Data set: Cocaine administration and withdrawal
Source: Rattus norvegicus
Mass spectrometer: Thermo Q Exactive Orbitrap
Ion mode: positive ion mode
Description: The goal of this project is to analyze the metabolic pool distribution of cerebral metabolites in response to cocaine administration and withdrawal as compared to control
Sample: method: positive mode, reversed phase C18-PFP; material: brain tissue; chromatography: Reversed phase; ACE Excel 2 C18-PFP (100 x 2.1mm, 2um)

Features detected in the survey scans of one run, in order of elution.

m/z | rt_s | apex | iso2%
598.1 | 153 | 2.2e5 | -
416.1 | 154 | 1.3e6 | 7
170.2 | 154 | 2.2e6 | -
361.1 | 154 | 1.3e5 | -
169.2 | 155 | 8.8e6 | -
186.0 | 155 | 3.3e6 | 3
336.8 | 155 | 1.4e6 | 7
359.0 | 155 | 6.1e5 | -
360.0 | 155 | 2.6e5 | -
358.1 | 155 | 2.6e5 | -
433.3 | 155 | 2.3e5 | -
446.8 | 155 | 2.3e5 | -
191.2 | 155 | 2.2e5 | -
448.3 | 155 | 2.0e5 | -
335.3 | 155 | 1.7e5 | -
536.1 | 155 | 1.7e5 | -
363.6 | 155 | 1.6e5 | -
590.6 | 155 | 1.4e5 | -
168.3 | 155 | 2.1e6 | -
352.0 | 155 | 1.3e5 | -
573.8 | 155 | 1.8e5 | 30
167.3 | 155 | 1.7e5 | -
184.3 | 156 | 3.0e5 | -
96.1 | 156 | 2.6e5 | -
261.2 | 156 | 1.6e5 | -
385.8 | 156 | 1.5e5 | -
185.1 | 156 | 7.1e6 | -
368.9 | 156 | 3.0e6 | 4
201.9 | 156 | 1.3e6 | -
368.1 | 156 | 8.9e5 | -
390.9 | 156 | 2.8e5 | -
207.2 | 156 | 1.7e5 | -
201.3 | 157 | 1.6e5 | -
585.5 | 157 | 1.6e5 | -
194.1 | 157 | 1.8e5 | -
402.9 | 158 | 2.3e5 | -
150.2 | 158 | 1.9e5 | -
567.1 | 158 | 1.9e5 | -
415.7 | 159 | 6.5e5 | 5
357.0 | 159 | 5.7e5 | -
401.7 | 159 | 1.2e6 | -
569.1 | 160 | 6.0e5 | -
427.1 | 160 | 1.4e5 | -
235.2 | 160 | 5.1e5 | 3
344.2 | 160 | 4.5e5 | -
95.8 | 161 | 2.0e5 | -
627.9 | 161 | 1.7e5 | 18
569.8 | 161 | 1.7e5 | -
190.1 | 162 | 2.6e5 | -
195.9 | 162 | 1.5e5 | -
564.0 | 162 | 2.9e5 | -
302.2 | 163 | 2.1e5 | 8
268.0 | 163 | 1.7e5 | 12
251.1 | 163 | 1.6e5 | -
449.8 | 164 | 2.2e5 | -
200.1 | 164 | 4.2e7 | 29
362.0 | 164 | 3.3e6 | -
364.0 | 164 | 1.3e6 | 3
398.7 | 164 | 1.1e6 | -
400.7 | 164 | 7.7e5 | 17
398.1 | 164 | 1.9e5 | -
699.0 | 164 | 1.8e5 | -
559.4 | 165 | 1.8e5 | -
875.0 | 165 | 8.7e5 | -
874.6 | 165 | 5.4e5 | -
96.0 | 165 | 2.4e5 | -
656.6 | 166 | 2.4e6 | -
525.5 | 166 | 9.4e5 | -
656.0 | 166 | 4.1e5 | -
669.9 | 166 | 1.7e5 | 15
502.9 | 167 | 2.1e5 | -
539.1 | 168 | 6.5e5 | 5
245.1 | 168 | 2.0e5 | 7
550.1 | 168 | 1.8e5 | -
592.2 | 169 | 7.0e5 | -
985.9 | 169 | 2.1e5 | 12
149.1 | 169 | 1.4e5 | -
95.6 | 169 | 1.4e5 | -
970.2 | 170 | 6.7e5 | -
808.6 | 170 | 3.2e5 | -
388.2 | 170 | 5.1e5 | -
727.3 | 170 | 1.5e5 | -
492.1 | 170 | 1.4e5 | -
166.1 | 171 | 3.0e5 | -
698.3 | 171 | 1.7e5 | -
510.0 | 171 | 4.5e5 | -
679.3 | 171 | 1.8e5 | -
377.2 | 172 | 4.8e6 | 3
574.1 | 172 | 2.2e5 | -
752.8 | 172 | 1.6e5 | 17
594.2 | 172 | 1.5e5 | -
752.3 | 173 | 3.2e5 | -
789.3 | 174 | 2.5e5 | -
674.7 | 174 | 1.8e5 | -
570.7 | 174 | 1.4e5 | -
592.6 | 174 | 1.0e6 | -
506.5 | 174 | 4.3e5 | 8
790.0 | 174 | 2.6e5 | -
474.2 | 174 | 2.4e5 | -
236.0 | 174 | 2.4e5 | -
